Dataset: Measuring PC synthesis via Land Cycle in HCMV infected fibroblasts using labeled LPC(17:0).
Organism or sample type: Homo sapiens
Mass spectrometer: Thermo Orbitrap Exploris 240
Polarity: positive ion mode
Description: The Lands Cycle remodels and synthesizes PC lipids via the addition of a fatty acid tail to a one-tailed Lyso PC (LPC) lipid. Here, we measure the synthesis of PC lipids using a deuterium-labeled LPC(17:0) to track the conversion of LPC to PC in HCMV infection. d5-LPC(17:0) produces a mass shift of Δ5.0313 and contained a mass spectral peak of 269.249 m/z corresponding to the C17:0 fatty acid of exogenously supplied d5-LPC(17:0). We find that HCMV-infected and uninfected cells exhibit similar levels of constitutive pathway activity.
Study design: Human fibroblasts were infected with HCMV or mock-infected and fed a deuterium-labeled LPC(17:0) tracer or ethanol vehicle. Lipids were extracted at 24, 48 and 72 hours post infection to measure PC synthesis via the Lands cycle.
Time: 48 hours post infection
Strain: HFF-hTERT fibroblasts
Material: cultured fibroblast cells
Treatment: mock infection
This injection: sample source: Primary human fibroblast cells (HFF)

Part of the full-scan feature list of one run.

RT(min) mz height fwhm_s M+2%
21.93 552.3744 5.4e4 23 -
21.95 634.8762 1.3e5 11 -
21.95 770.8505 1.3e5 10 -
21.95 439.1883 9.4e4 16 -
21.95 420.8851 6.1e4 14 -
21.96 430.9139 3.1e5 13 -
21.96 566.8888 1.8e5 11 -
21.96 838.8376 1.2e5 8 -
21.96 242.9254 5.4e4 17 -
21.96 624.8475 4.9e4 14 -
21.97 226.9514 3.3e5 14 -
21.97 498.9014 1.9e5 12 -
21.97 362.9263 9.6e4 12 -
21.97 488.8723 6.0e4 12 -
21.97 608.8771 5.7e4 12 -
21.99 379.1307 2.1e5 20 -
22.00 429.2403 1.2e5 21 -
22.08 288.9219 9.2e4 38 -
22.18 790.5591 8.3e4 26 20
22.40 513.8430 6.8e4 3 -
22.40 379.0138 5.9e4 6 -
22.54 513.8429 1.3e5 3 -
22.66 209.1172 1.1e5 8 -
22.78 760.5848 6.3e4 5 -
23.65 214.9176 7.5e4 73 -
23.69 288.9219 1.2e5 192 -
23.69 350.8924 7.6e4 83 -
23.73 282.9049 6.5e4 83 -
24.56 209.1172 8.3e4 47 -
25.18 209.1172 7.8e4 31 -
26.40 700.2512 4.9e4 7 -
26.46 274.2740 1.3e5 15 -
26.46 276.1957 4.9e4 6 -
26.47 485.2725 9.4e4 79 -
26.47 277.1797 8.7e4 25 -
26.48 464.2641 6.6e4 32 -
26.50 419.2427 7.7e4 13 -
26.50 415.2115 4.8e4 35 -
26.52 484.2691 2.5e5 86 -
26.52 223.0636 6.0e4 27 -
26.52 660.3527 5.7e4 11 -
26.57 493.2584 5.6e4 12 -
26.57 431.2428 5.0e4 6 -
26.58 358.2012 6.1e5 89 -
26.58 418.2587 3.5e5 24 -
26.58 221.1172 1.1e5 21 -
26.58 720.4099 5.0e4 13 -
26.59 423.2142 2.6e5 79 -
26.59 483.2715 1.9e5 29 -
26.59 302.3052 7.3e4 13 -
26.59 725.3653 6.9e4 10 -
26.59 357.1469 6.7e4 7 -
26.59 299.0616 6.6e4 23 -
26.59 448.2692 6.5e4 19 -
26.59 892.5399 6.0e4 9 -
26.59 309.2059 5.5e4 18 -
26.59 521.3268 5.3e4 6 -
26.59 602.4470 5.0e4 21 -
26.61 478.3162 3.4e5 23 -
26.61 848.5138 5.4e4 12 -
26.62 209.1172 2.8e5 26 -
26.62 616.4626 1.5e5 16 -
26.62 660.4888 1.2e5 20 -
26.62 251.1641 9.2e4 26 -
26.62 704.5147 7.8e4 8 -
26.62 453.2247 7.6e4 81 -
26.62 371.1626 7.3e4 11 -
26.62 804.4880 6.8e4 8 -
26.62 634.4521 5.3e4 13 -
26.62 514.3948 4.9e4 21 -
26.63 466.2587 2.3e5 24 -
26.63 572.4365 2.0e5 13 -
26.63 630.4782 1.4e5 16 -
26.63 550.3525 7.9e4 31 -
26.63 644.4939 6.5e4 16 -
26.63 760.4621 6.4e4 16 -
26.63 643.3454 6.2e4 12 -
26.63 716.4361 5.7e4 7 -
26.63 722.5044 5.3e4 7 -
26.65 526.3162 2.0e5 16 -
26.65 528.4105 1.9e5 15 -
26.65 471.2141 1.3e5 30 -
26.65 674.5042 1.2e5 19 -
26.65 484.3842 1.2e5 16 -
26.65 419.2621 7.2e4 25 -
26.65 258.2699 5.7e4 6 -
26.65 558.4209 5.6e4 36 -
26.66 718.5304 7.3e4 14 -
26.66 327.0779 6.4e4 16 -
26.66 225.0429 5.4e4 5 -
26.68 399.2506 1.3e5 12 -
26.68 531.2715 9.2e4 25 -
26.68 707.3547 6.4e4 10 -
26.68 579.2713 5.3e4 15 -
26.69 574.3160 7.8e4 15 -
26.70 586.4522 1.8e5 14 -
26.70 414.2638 7.0e4 11 -
26.70 702.5356 6.1e4 15 -
26.70 678.4781 5.6e4 10 -
26.70 330.3366 5.1e4 16 -
26.72 542.4261 1.7e5 15 -
26.72 702.3993 1.6e5 12 -
26.72 642.3420 1.4e5 12 -
26.72 498.3999 1.3e5 17 -
26.72 403.2326 1.1e5 14 -
26.72 556.4415 1.1e5 16 -
26.72 440.3581 8.4e4 21 -
26.72 767.4119 7.2e4 10 -
26.72 396.3320 6.1e4 21 -
26.72 996.6032 5.3e4 12 -
26.73 600.4678 8.9e4 7 -
26.73 504.3529 8.1e4 8 -
26.73 952.5768 5.9e4 7 -
26.74 454.3737 1.1e5 12 -
26.74 762.4564 9.4e4 8 -
26.74 228.2322 5.8e4 20 -
26.74 716.5511 5.5e4 11 -
26.74 335.2791 5.5e4 19 -
26.76 475.2970 2.0e5 11 -
26.76 497.2789 1.4e5 11 -
26.76 519.2609 7.6e4 12 -
26.76 820.4983 6.7e4 12 -
26.76 908.5500 6.6e4 11 -
26.76 468.3894 5.7e4 19 -
26.76 864.5242 5.4e4 13 -
26.77 425.2145 1.1e5 15 -
26.77 410.3476 8.8e4 13 -
26.77 349.2948 8.7e4 8 -
26.77 562.4099 6.2e4 23 -
26.79 614.4833 1.2e5 16 -
26.79 258.2700 9.9e4 8 -
26.79 512.4155 9.1e4 15 -
26.79 671.5313 7.4e4 4 -
26.80 251.0467 1.0e5 18 -
26.80 658.5096 1.0e5 14 -
26.80 492.3236 9.9e4 11 -
26.80 490.3162 5.6e4 11 -
26.80 419.2346 5.4e4 9 -
26.80 576.4173 5.3e4 9 -
26.80 732.4463 5.0e4 8 -
26.81 570.4573 1.6e5 12 -
26.81 430.3889 9.1e4 9 -
26.81 476.3005 6.7e4 9 -
26.81 363.1719 5.4e4 12 -
26.83 500.3944 2.5e5 14 -
26.83 526.4312 1.6e5 14 -
26.83 358.3679 1.5e5 15 -
26.83 672.5249 7.7e4 12 -
26.85 209.1171 2.8e5 13 -
26.85 355.0698 1.1e5 25 -
26.87 482.4050 1.3e5 13 -
26.87 540.4468 1.2e5 12 -
26.87 628.4989 1.1e5 12 -
26.88 584.4730 1.1e5 12 -
26.88 438.3788 1.0e5 16 -
26.88 394.3527 5.3e4 9 -
26.89 512.5229 5.2e4 13 -
26.91 396.3473 6.3e4 11 -
26.92 622.5149 1.2e5 7 -
26.92 637.4682 5.4e4 7 -
26.92 420.3318 5.2e4 11 -
26.94 404.2068 1.3e5 90 -
26.94 496.4206 9.7e4 12 -
26.94 372.3471 7.0e4 12 -
26.95 279.2487 9.7e4 15 -
26.96 359.2045 1.4e5 86 -
26.96 520.3631 7.6e4 66 -
26.96 424.2175 7.0e4 80 -
26.98 452.3945 7.0e4 15 -
26.99 257.2608 7.3e4 19 -
26.99 615.4548 5.9e4 6 -
27.00 380.3522 1.1e5 16 -
27.00 282.2790 1.1e5 19 -
27.00 363.1566 7.5e4 61 -
27.00 628.1943 5.6e4 7 -
27.02 511.5195 1.5e5 14 -
27.02 420.3447 1.2e5 15 -
27.03 278.2453 4.8e5 20 -
27.03 353.2661 1.8e5 16 -
27.03 286.3013 1.2e5 5 -
27.05 313.2736 1.6e5 14 -
27.05 539.5507 1.2e5 10 -
27.06 398.3628 4.4e5 16 -
27.07 270.2790 6.3e4 12 -
27.10 377.2152 1.1e5 77 -
27.10 422.2173 6.9e4 31 -
27.11 568.3631 7.8e4 69 -
27.13 812.5405 6.6e4 58 -
27.14 702.2129 1.1e5 4 -
27.17 397.3311 1.1e5 19 -
27.18 483.3467 1.9e5 11 -
27.18 359.3155 1.3e5 12 -
27.18 427.2842 5.4e4 11 -
27.20 790.5583 1.0e5 67 -
27.20 437.3237 6.1e4 13 -
27.22 381.1672 1.7e5 87 -
27.22 567.5820 1.1e5 13 -
27.24 381.2975 3.9e5 12 -
27.25 306.2766 4.7e5 15 -
27.25 376.2118 3.8e5 92 -
27.25 341.3049 2.4e5 12 -
27.25 502.3526 9.0e4 54 -
27.25 397.2915 6.3e4 33 -
27.28 310.3103 7.9e4 14 -
27.28 363.2529 6.0e4 15 -
27.29 394.2224 3.9e5 94 -
27.33 776.2316 1.1e5 6 33
27.33 700.2517 4.9e4 30 -
27.35 791.5617 5.2e4 44 -
27.39 399.1778 4.5e5 78 -
27.39 209.1172 2.7e5 16 -
27.39 430.2435 7.2e4 13 -
27.39 336.3260 5.5e4 9 -
27.40 425.1742 7.1e4 30 -
27.42 441.2247 3.3e5 84 6
27.43 395.2258 1.1e5 72 -
27.44 279.1590 5.5e5 13 -
27.44 436.2693 3.2e5 86 -
27.44 490.3890 1.9e5 14 -
27.44 469.2196 6.0e4 60 -
27.46 474.3787 6.8e4 7 -
27.46 409.1621 5.8e4 70 -
27.47 464.3733 2.3e5 16 -
27.47 530.4415 1.1e5 44 -
27.47 261.1484 8.6e4 12 -
27.47 425.3624 7.0e4 24 -
27.47 402.2082 5.7e4 22 -
27.48 450.3577 5.3e5 16 -
27.48 803.5422 3.5e5 10 15
27.48 371.3155 2.4e5 12 -
27.48 798.5868 1.1e5 8 -
27.48 465.3549 6.0e4 11 -
27.50 429.2400 2.3e5 13 -
27.50 280.1624 9.7e4 12 -
27.51 489.2246 2.0e5 87 -
27.51 435.3216 1.7e5 13 -
27.53 312.3260 2.7e5 12 -
27.53 558.4726 1.3e5 51 -
27.53 760.5843 9.0e4 48 -
27.53 472.4359 8.9e4 11 -
27.53 427.1727 7.4e4 65 -
27.55 934.6386 1.4e5 5 17
27.55 642.5664 7.3e4 58 -
27.55 850.2496 5.8e4 5 -
27.57 360.3236 2.8e5 8 -
27.57 439.4622 1.5e5 8 -
27.57 321.3151 1.0e5 7 -
27.59 489.3128 2.6e5 9 -
27.59 546.4880 6.3e4 7 -
27.61 590.4335 6.4e4 7 -
27.61 670.5977 4.9e4 55 -
27.62 209.1172 2.6e5 15 -
27.62 614.5351 9.3e4 39 -
27.63 563.4279 6.3e4 37 -
27.68 535.3968 7.0e4 36 -
27.70 366.3730 3.2e5 10 -
27.70 441.2976 2.2e5 12 -
27.72 419.3156 4.1e5 14 -
27.72 520.4361 2.4e5 12 7
27.72 506.4203 5.6e4 16 -
27.74 586.5041 2.5e5 15 9
27.74 503.4136 1.4e5 12 -
27.77 507.3656 2.4e5 12 -
27.77 341.2685 1.3e5 11 -
27.79 502.4103 4.9e5 11 -
27.79 369.2999 1.7e5 22 -
29.43 209.1172 6.8e4 23 -
